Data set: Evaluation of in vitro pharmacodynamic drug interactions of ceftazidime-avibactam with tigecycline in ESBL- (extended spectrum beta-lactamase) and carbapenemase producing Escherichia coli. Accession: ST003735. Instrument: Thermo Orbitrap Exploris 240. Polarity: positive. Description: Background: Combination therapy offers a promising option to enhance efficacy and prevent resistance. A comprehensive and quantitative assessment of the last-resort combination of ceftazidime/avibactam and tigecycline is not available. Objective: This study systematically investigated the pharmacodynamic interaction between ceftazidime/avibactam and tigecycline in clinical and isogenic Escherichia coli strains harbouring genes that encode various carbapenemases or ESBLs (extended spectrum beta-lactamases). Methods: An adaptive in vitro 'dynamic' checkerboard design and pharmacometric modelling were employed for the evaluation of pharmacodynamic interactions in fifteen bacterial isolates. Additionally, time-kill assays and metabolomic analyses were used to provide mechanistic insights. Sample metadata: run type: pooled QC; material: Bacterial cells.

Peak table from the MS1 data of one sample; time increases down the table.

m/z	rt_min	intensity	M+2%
376.2227	0.84	2.5e6	-
459.2599	0.84	2.5e6	-
452.2500	0.84	2.5e6	-
784.5535	0.84	2.4e6	-
371.1811	0.84	2.1e6	-
461.2427	0.84	1.9e6	-
445.3019	0.84	1.9e6	-
683.3965	0.84	1.9e6	-
683.4694	0.84	1.7e6	-
596.3395	0.84	1.7e6	-
505.3017	0.84	1.7e6	-
193.1698	0.84	1.6e6	-
344.2281	0.84	1.5e6	-
385.1967	0.84	1.5e6	-
697.4117	0.84	1.3e6	-
457.2655	0.84	1.2e6	-
344.2177	0.84	1.2e6	-
358.2334	0.84	1.2e6	-
699.4641	0.84	1.0e6	-
324.1916	0.84	1.0e6	-
390.2023	0.84	9.8e5	-
393.2095	0.84	9.6e5	-
471.2922	0.84	9.5e5	-
287.1964	0.84	9.3e5	-
386.2285	0.84	8.7e5	-
425.2756	0.84	8.5e5	-
782.5024	0.84	8.5e5	-
453.2091	0.84	8.3e5	-
283.1750	0.84	8.0e5	-
455.3226	0.84	7.9e5	-
481.2622	0.84	7.9e5	-
658.3998	0.84	7.7e5	-
345.2512	0.84	7.3e5	-
437.2360	0.84	7.3e5	-
417.2166	0.84	7.1e5	-
570.3486	0.84	7.1e5	-
553.2976	0.84	7.1e5	-
468.2451	0.84	6.9e5	-
414.2597	0.84	6.4e5	-
300.2014	0.84	6.3e5	-
